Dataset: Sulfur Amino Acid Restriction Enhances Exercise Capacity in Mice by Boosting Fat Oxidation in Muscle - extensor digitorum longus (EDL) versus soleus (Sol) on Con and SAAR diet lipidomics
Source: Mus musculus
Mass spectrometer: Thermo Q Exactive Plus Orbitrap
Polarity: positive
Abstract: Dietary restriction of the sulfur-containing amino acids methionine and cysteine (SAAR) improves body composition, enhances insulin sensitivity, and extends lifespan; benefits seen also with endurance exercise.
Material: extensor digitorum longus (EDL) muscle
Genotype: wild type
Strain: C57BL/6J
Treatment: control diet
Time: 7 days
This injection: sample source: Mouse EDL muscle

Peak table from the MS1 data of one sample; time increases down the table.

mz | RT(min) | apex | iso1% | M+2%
726.707 | 9.99 | 9.3e5 | 47 | -
798.764 | 9.99 | 7.8e5 | 53 | -
484.435 | 9.99 | 5.0e5 | 35 | -
645.628 | 9.99 | 3.5e5 | - | -
770.734 | 9.99 | 3.3e5 | 54 | -
792.736 | 9.99 | 2.1e5 | - | -
854.791 | 9.99 | 1.9e5 | - | -
681.083 | 9.99 | 1.7e5 | - | -
365.341 | 10.01 | 8.1e5 | 27 | -
763.702 | 10.01 | 7.5e5 | 49 | 15
840.775 | 10.01 | 4.7e5 | 57 | -
663.639 | 10.01 | 4.1e5 | 58 | -
349.310 | 10.01 | 3.6e5 | 29 | -
814.759 | 10.01 | 3.2e5 | 48 | -
740.723 | 10.01 | 2.8e5 | 47 | -
357.299 | 10.01 | 1.9e5 | - | -
625.587 | 10.04 | 1.1e6 | 34 | -
647.569 | 10.04 | 3.1e5 | 44 | -
854.553 | 10.04 | 2.3e5 | 54 | -
339.289 | 10.04 | 2.3e5 | - | -
284.294 | 10.04 | 2.0e5 | - | -
422.383 | 10.04 | 1.8e5 | - | -
666.571 | 10.04 | 1.5e5 | - | -
326.305 | 10.06 | 1.4e6 | 24 | -
701.023 | 10.06 | 4.2e5 | - | -
406.309 | 10.06 | 4.2e5 | 42 | -
283.205 | 10.06 | 3.6e5 | 19 | -
665.574 | 10.06 | 2.1e5 | - | -
297.221 | 10.06 | 1.5e5 | - | -
646.630 | 10.06 | 1.5e5 | - | -
391.356 | 10.06 | 1.5e5 | - | -
319.262 | 10.08 | 6.1e5 | 23 | -
568.478 | 10.08 | 4.8e5 | 41 | -
702.209 | 10.08 | 4.7e5 | 52 | -
992.745 | 10.08 | 2.6e5 | - | -
875.762 | 10.08 | 2.2e5 | - | -
493.415 | 10.08 | 1.7e5 | - | -
349.236 | 10.08 | 1.4e5 | - | -
718.644 | 10.10 | 1.2e6 | 52 | 13
760.691 | 10.10 | 1.1e6 | 55 | -
739.574 | 10.10 | 1.1e6 | 47 | 7
846.728 | 10.10 | 9.1e5 | 57 | -
860.744 | 10.10 | 8.5e5 | 55 | -
832.712 | 10.10 | 4.2e5 | 52 | -
811.702 | 10.10 | 4.2e5 | 80 | -
702.218 | 10.10 | 3.9e5 | 63 | -
701.032 | 10.10 | 3.7e5 | 61 | -
816.717 | 10.10 | 3.2e5 | 55 | -
510.487 | 10.10 | 2.9e5 | - | -
327.289 | 10.10 | 2.3e5 | - | -
379.393 | 10.10 | 2.1e5 | - | -
698.542 | 10.10 | 1.8e5 | - | -
339.268 | 10.10 | 1.6e5 | - | -
305.244 | 10.13 | 8.2e5 | - | -
732.660 | 10.13 | 6.7e5 | 60 | 18
834.729 | 10.13 | 4.0e5 | 53 | 10
505.389 | 10.13 | 2.0e5 | - | -
948.718 | 10.15 | 5.7e5 | 47 | 16
477.383 | 10.15 | 2.7e5 | - | -
665.567 | 10.15 | 1.6e5 | - | -
404.294 | 10.17 | 1.4e6 | 35 | -
533.279 | 10.17 | 1.0e6 | 35 | -
310.154 | 10.17 | 7.2e5 | 19 | -
552.402 | 10.17 | 7.2e5 | 28 | -
785.678 | 10.17 | 3.6e5 | - | -
491.399 | 10.17 | 3.6e5 | 47 | -
874.759 | 10.17 | 3.1e5 | - | -
483.376 | 10.17 | 2.0e5 | 66 | -
790.508 | 10.17 | 2.0e5 | 50 | -
862.751 | 10.17 | 1.9e5 | - | -
503.399 | 10.17 | 1.5e5 | - | -
463.414 | 10.20 | 3.9e5 | 46 | -
310.310 | 10.20 | 3.5e5 | - | -
804.487 | 10.20 | 2.8e5 | 56 | -
518.405 | 10.20 | 2.1e5 | - | -
838.559 | 10.20 | 1.8e5 | 49 | -
848.734 | 10.20 | 1.5e5 | - | -
408.308 | 10.22 | 5.0e5 | 34 | -
485.431 | 10.22 | 4.4e5 | 27 | -
871.551 | 10.22 | 4.1e5 | - | -
367.356 | 10.22 | 4.1e5 | 27 | -
442.425 | 10.22 | 2.8e5 | 44 | -
431.383 | 10.22 | 2.6e5 | - | -
388.378 | 10.22 | 2.0e5 | - | -
473.431 | 10.22 | 2.0e5 | - | -
459.415 | 10.22 | 2.0e5 | - | -
904.692 | 10.24 | 6.4e5 | 49 | 18
524.452 | 10.24 | 3.8e5 | 29 | -
654.514 | 10.24 | 2.3e5 | - | -
361.331 | 10.27 | 1.9e5 | - | -
546.370 | 10.29 | 1.3e6 | 34 | 6
332.294 | 10.29 | 1.2e6 | 23 | -
560.386 | 10.29 | 6.3e5 | 39 | -
532.355 | 10.29 | 6.1e5 | 34 | -
468.477 | 10.29 | 5.2e5 | 25 | -
440.445 | 10.29 | 4.6e5 | 34 | -
323.294 | 10.29 | 2.4e5 | - | -
576.381 | 10.29 | 2.2e5 | 45 | -
558.370 | 10.29 | 1.7e5 | - | -
417.369 | 10.31 | 9.1e5 | 25 | -
